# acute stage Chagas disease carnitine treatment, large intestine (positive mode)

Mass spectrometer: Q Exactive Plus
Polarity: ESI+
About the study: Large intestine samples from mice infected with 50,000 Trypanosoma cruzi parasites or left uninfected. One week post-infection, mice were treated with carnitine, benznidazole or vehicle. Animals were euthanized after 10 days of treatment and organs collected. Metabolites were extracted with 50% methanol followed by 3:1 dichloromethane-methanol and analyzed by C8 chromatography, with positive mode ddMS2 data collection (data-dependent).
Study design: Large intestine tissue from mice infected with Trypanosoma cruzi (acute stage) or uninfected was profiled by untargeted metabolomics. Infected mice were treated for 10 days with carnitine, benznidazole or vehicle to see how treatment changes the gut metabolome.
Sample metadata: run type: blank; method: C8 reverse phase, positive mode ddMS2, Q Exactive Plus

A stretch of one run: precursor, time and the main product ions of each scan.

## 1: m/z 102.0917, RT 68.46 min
mass & I \\
102.0919 & 34 \\
88.0234 & 80 \\
79.0183 & 415 \\
70.0131 & 390 \\
61.0078 & 69 \\
56.9655 & 999 \\

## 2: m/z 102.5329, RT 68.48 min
mass & I \\
79.0184 & 316 \\
70.0131 & 344 \\
61.0078 & 96 \\
60.0814 & 27 \\
59.0609 & 69 \\
56.9654 & 999 \\

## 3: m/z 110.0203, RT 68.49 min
mass & I \\
110.0199 & 46 \\
96.0094 & 59 \\
93.0450 & 28 \\
90.9481 & 31 \\
87.0044 & 999 \\
77.9992 & 584 \\
72.9375 & 48 \\
69.0452 & 109 \\
68.9940 & 24 \\

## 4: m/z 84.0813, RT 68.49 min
mass & I \\
84.0811 & 999 \\
82.0655 & 7 \\
67.0548 & 21 \\
57.0705 & 6 \\
57.0535 & 13 \\
56.0501 & 218 \\
55.0549 & 16 \\

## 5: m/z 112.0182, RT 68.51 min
mass & I \\
112.0180 & 55 \\
101.0112 & 23 \\
100.0120 & 26 \\
98.0075 & 267 \\
95.0606 & 28 \\
95.0242 & 258 \\
94.0402 & 33 \\
89.0023 & 999 \\
88.0046 & 56 \\
84.0812 & 30 \\
79.9970 & 100 \\
70.0656 & 46 \\
69.0453 & 67 \\
68.0080 & 24 \\
56.9653 & 37 \\

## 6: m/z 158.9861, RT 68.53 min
mass & I \\
158.9857 & 107 \\
157.0282 & 49 \\
139.0179 & 113 \\
136.0080 & 149 \\
135.9703 & 117 \\
134.0123 & 161 \\
118.9675 & 24 \\
117.9975 & 128 \\
117.9596 & 999 \\
116.0489 & 21 \\
116.0019 & 465 \\
115.0470 & 139 \\
106.0416 & 84 \\
100.0760 & 20 \\
97.9916 & 703 \\
94.9439 & 132 \\
90.9770 & 435 \\
76.9334 & 508 \\
76.9285 & 144 \\
72.0813 & 47 \\
70.0377 & 30 \\
70.0338 & 27 \\
58.9611 & 483 \\
56.9654 & 156 \\

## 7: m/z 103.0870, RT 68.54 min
mass & I \\
100.0246 & 44 \\
91.0278 & 49 \\
86.0604 & 43 \\
85.0763 & 42 \\
82.0227 & 38 \\
80.0346 & 21 \\
80.0161 & 85 \\
79.0183 & 193 \\
71.0110 & 38 \\
70.0131 & 136 \\
68.0121 & 41 \\
60.0449 & 44 \\
59.0610 & 999 \\
59.0068 & 54 \\
58.9615 & 133 \\
58.0657 & 20 \\
56.9655 & 863 \\

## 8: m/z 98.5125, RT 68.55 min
mass & I \\
82.0655 & 80 \\
81.0452 & 64 \\
71.0607 & 42 \\
70.0657 & 103 \\
58.0657 & 28 \\
58.0295 & 56 \\
57.0453 & 69 \\
56.9655 & 999 \\
56.0502 & 96 \\

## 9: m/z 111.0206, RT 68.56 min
mass & I \\
111.0203 & 33 \\
98.9615 & 29 \\
97.0097 & 217 \\
88.0046 & 999 \\
83.0607 & 30 \\
79.0183 & 83 \\
78.9994 & 158 \\
60.0451 & 68 \\
56.9654 & 91 \\

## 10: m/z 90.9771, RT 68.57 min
mass & I \\
73.0846 & 999 \\
70.0273 & 334 \\
65.0391 & 107 \\
60.0623 & 74 \\
56.9655 & 87 \\

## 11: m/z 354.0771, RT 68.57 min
mass & I \\
354.0762 & 999 \\
336.0657 & 235 \\
309.6828 & 16 \\
244.1017 & 28 \\
244.0786 & 406 \\
231.1429 & 20 \\
226.0681 & 73 \\
225.7483 & 17 \\
216.0244 & 133 \\
206.0403 & 18 \\
172.0343 & 62 \\
146.0188 & 113 \\
132.9871 & 802 \\
104.9926 & 214 \\
104.0085 & 98 \\
72.0813 & 21 \\
64.9779 & 25 \\
62.9824 & 116 \\
56.9655 & 25 \\

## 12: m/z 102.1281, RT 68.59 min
mass & I \\
102.1280 & 124 \\
88.0234 & 109 \\
79.0183 & 481 \\
70.0131 & 434 \\
61.0078 & 40 \\
58.0657 & 24 \\
56.9654 & 999 \\

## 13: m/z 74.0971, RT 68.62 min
mass & I \\
74.0969 & 999 \\
70.0656 & 11 \\
57.0705 & 11 \\
57.0454 & 34 \\
57.0341 & 169 \\
56.0501 & 428 \\

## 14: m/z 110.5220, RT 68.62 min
mass & I \\
97.0098 & 206 \\
96.0096 & 25 \\
90.9480 & 21 \\
88.0046 & 999 \\
87.0044 & 427 \\
83.0607 & 36 \\
79.0182 & 67 \\
78.9993 & 114 \\
77.9992 & 231 \\
72.9376 & 23 \\
69.0453 & 71 \\
60.0450 & 41 \\
56.9654 & 71 \\

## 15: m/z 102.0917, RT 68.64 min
mass & I \\
102.0917 & 47 \\
88.0234 & 60 \\
79.0183 & 446 \\
70.0130 & 371 \\
61.0079 & 76 \\
56.9654 & 999 \\

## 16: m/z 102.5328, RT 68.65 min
mass & I \\
88.0233 & 90 \\
79.0183 & 535 \\
71.0541 & 39 \\
70.0131 & 358 \\
61.0079 & 92 \\
59.0610 & 37 \\
56.9654 & 999 \\

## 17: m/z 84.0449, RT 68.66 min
mass & I \\
84.0448 & 999 \\
82.0656 & 15 \\
69.0579 & 16 \\
67.0548 & 60 \\
57.0535 & 48 \\
56.0501 & 725 \\
55.0549 & 44 \\

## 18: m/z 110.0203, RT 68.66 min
mass & I \\
110.0202 & 49 \\
96.0096 & 35 \\
90.9481 & 31 \\
87.0044 & 999 \\
77.9992 & 529 \\
72.9374 & 33 \\
69.0452 & 83 \\
68.9939 & 21 \\

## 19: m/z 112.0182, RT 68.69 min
mass & I \\
112.0180 & 72 \\
101.0110 & 23 \\
98.0075 & 250 \\
95.0243 & 222 \\
94.0403 & 35 \\
89.0022 & 999 \\
88.0044 & 46 \\
84.0810 & 23 \\
79.9970 & 117 \\
77.0132 & 33 \\
70.0656 & 47 \\
69.0452 & 83 \\
68.0079 & 27 \\
56.9654 & 30 \\

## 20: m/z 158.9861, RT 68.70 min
mass & I \\
158.9858 & 123 \\
157.0281 & 50 \\
139.0177 & 141 \\
136.0077 & 171 \\
135.9700 & 119 \\
134.0123 & 177 \\
118.9671 & 48 \\
117.9976 & 131 \\
117.9595 & 999 \\
116.0489 & 53 \\
116.0301 & 22 \\
116.0019 & 531 \\
115.0470 & 114 \\
106.0415 & 69 \\
97.9915 & 732 \\
94.9438 & 156 \\
90.9769 & 483 \\
76.9334 & 573 \\
76.9284 & 134 \\
72.0812 & 61 \\
64.9780 & 53 \\
58.9611 & 571 \\
56.9654 & 185 \\

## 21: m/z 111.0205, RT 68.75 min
mass & I \\
111.0202 & 35 \\
97.0098 & 174 \\
88.0046 & 999 \\
83.0607 & 29 \\
79.0183 & 49 \\
78.9994 & 150 \\
68.0080 & 35 \\
60.0450 & 40 \\
56.9654 & 91 \\

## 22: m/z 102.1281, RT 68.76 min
mass & I \\
102.1280 & 130 \\
88.0236 & 70 \\
79.0183 & 532 \\
70.0131 & 386 \\
61.0079 & 92 \\
56.9654 & 999 \\

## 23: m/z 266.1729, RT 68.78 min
mass & I \\
266.1714 & 999 \\
243.0903 & 45 \\
243.0521 & 58 \\
241.8174 & 25 \\
237.3014 & 28 \\
195.8940 & 26 \\
145.0170 & 24 \\
137.0211 & 29 \\
81.0702 & 32 \\
64.9779 & 30 \\
56.9655 & 147 \\

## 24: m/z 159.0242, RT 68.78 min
mass & I \\
159.0241 & 78 \\
157.0283 & 44 \\
139.0176 & 102 \\
136.0081 & 184 \\
135.9700 & 109 \\
134.0124 & 174 \\
124.0519 & 23 \\
118.9674 & 60 \\
117.9977 & 160 \\
117.9595 & 999 \\
116.0019 & 581 \\
115.0470 & 94 \\
106.0416 & 87 \\
100.0758 & 40 \\
97.9916 & 732 \\
94.9437 & 129 \\
90.9769 & 477 \\
84.9599 & 21 \\
76.9333 & 560 \\
76.9284 & 101 \\
72.0811 & 41 \\
69.8802 & 81 \\
64.9778 & 20 \\
58.9611 & 501 \\
56.9655 & 135 \\

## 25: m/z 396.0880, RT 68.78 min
mass & I \\
396.0867 & 588 \\
336.0652 & 999 \\
286.0886 & 67 \\
268.0808 & 25 \\
242.0972 & 22 \\
216.0238 & 384 \\
198.0503 & 27 \\
198.0143 & 28 \\
172.0342 & 88 \\
144.0394 & 113 \\
132.9871 & 153 \\
104.9925 & 428 \\
104.0085 & 155 \\
64.9779 & 22 \\
62.9823 & 242 \\

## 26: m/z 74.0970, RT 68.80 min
mass & I \\
74.0969 & 999 \\
70.0656 & 11 \\
57.0705 & 11 \\
57.0454 & 32 \\
57.0342 & 160 \\
56.0502 & 421 \\

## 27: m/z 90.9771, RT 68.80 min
mass & I \\
73.0845 & 999 \\
60.0745 & 156 \\
59.0277 & 140 \\
56.9655 & 251 \\
54.9611 & 132 \\

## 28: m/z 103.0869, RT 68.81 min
mass & I \\
103.0877 & 27 \\
91.0278 & 48 \\
86.0604 & 52 \\
85.0763 & 41 \\
80.0347 & 41 \\
80.0161 & 76 \\
79.0184 & 178 \\
71.0111 & 52 \\
70.0131 & 150 \\
68.0120 & 58 \\
59.0610 & 999 \\
59.0068 & 52 \\
58.9614 & 178 \\
58.0657 & 22 \\
56.9655 & 792 \\

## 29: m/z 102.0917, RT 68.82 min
mass & I \\
102.0915 & 47 \\
88.0234 & 118 \\
79.0184 & 420 \\
70.0356 & 68 \\
70.0131 & 457 \\
61.0079 & 87 \\
56.9655 & 999 \\

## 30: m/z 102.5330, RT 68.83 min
mass & I \\
88.0234 & 112 \\
79.0183 & 462 \\
70.0131 & 352 \\
63.9143 & 21 \\
61.0079 & 45 \\
59.0609 & 84 \\
58.0657 & 25 \\
56.9655 & 999 \\

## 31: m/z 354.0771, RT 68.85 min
mass & I \\
354.0761 & 999 \\
336.0651 & 231 \\
309.2782 & 17 \\
244.0787 & 383 \\
231.1419 & 17 \\
226.0685 & 97 \\
216.0234 & 134 \\
206.0392 & 22 \\
172.0338 & 29 \\
146.0185 & 97 \\
144.0392 & 30 \\
132.9871 & 815 \\
104.9927 & 191 \\
104.0085 & 78 \\
88.9975 & 18 \\
72.0813 & 27 \\
69.0703 & 18 \\
64.9780 & 42 \\
62.9823 & 120 \\

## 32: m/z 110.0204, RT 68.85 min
mass & I \\
110.0201 & 63 \\
96.0095 & 45 \\
90.9480 & 30 \\
87.0044 & 999 \\
77.9992 & 520 \\
72.9375 & 44 \\
69.0452 & 96 \\
68.9939 & 24 \\
68.0501 & 31 \\

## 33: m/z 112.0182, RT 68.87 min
mass & I \\
112.0180 & 55 \\
101.0111 & 25 \\
98.0076 & 224 \\
95.0606 & 25 \\
95.0243 & 248 \\
94.0402 & 38 \\
89.0023 & 999 \\
88.0046 & 67 \\
84.0813 & 21 \\
79.9971 & 97 \\
77.0133 & 31 \\
70.0657 & 38 \\
69.0452 & 86 \\
68.0081 & 29 \\
56.9654 & 32 \\

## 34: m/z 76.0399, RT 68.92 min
mass & I \\
76.0398 & 933 \\
70.1215 & 47 \\
59.0372 & 940 \\
58.0658 & 999 \\
58.0294 & 157 \\

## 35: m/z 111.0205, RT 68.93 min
mass & I \\
111.0202 & 26 \\
97.0098 & 205 \\
88.0045 & 999 \\
79.0183 & 52 \\
78.9994 & 135 \\
60.0451 & 47 \\
56.9655 & 90 \\

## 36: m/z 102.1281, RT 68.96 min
mass & I \\
102.1279 & 103 \\
88.0236 & 102 \\
79.0182 & 435 \\
70.0131 & 440 \\
61.0078 & 85 \\
56.9654 & 999 \\

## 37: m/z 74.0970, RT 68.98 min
mass & I \\
74.0969 & 999 \\
70.0656 & 9 \\
57.0706 & 11 \\
57.0454 & 39 \\
57.0342 & 160 \\
56.0502 & 424 \\

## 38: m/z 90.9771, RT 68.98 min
mass & I \\
73.0846 & 999 \\
73.0341 & 140 \\

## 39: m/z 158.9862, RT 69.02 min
mass & I \\
158.9858 & 140 \\
157.0281 & 42 \\
139.0175 & 128 \\
136.0080 & 188 \\
135.9700 & 108 \\
134.0124 & 174 \\
118.9669 & 45 \\
117.9976 & 157 \\
117.9596 & 999 \\
116.0020 & 546 \\
115.0468 & 169 \\
106.0416 & 54 \\
100.0759 & 24 \\
97.9916 & 722 \\
94.9438 & 124 \\
90.9770 & 410 \\
76.9333 & 535 \\
76.9284 & 120 \\
72.0812 & 38 \\
72.0449 & 20 \\
58.9611 & 458 \\
56.9654 & 155 \\

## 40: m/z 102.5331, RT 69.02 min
mass & I \\
91.0277 & 20 \\
88.0235 & 38 \\
79.0183 & 352 \\
74.0969 & 26 \\
70.0131 & 323 \\
61.0080 & 39 \\
60.0814 & 24 \\
59.0611 & 96 \\
56.9655 & 999 \\
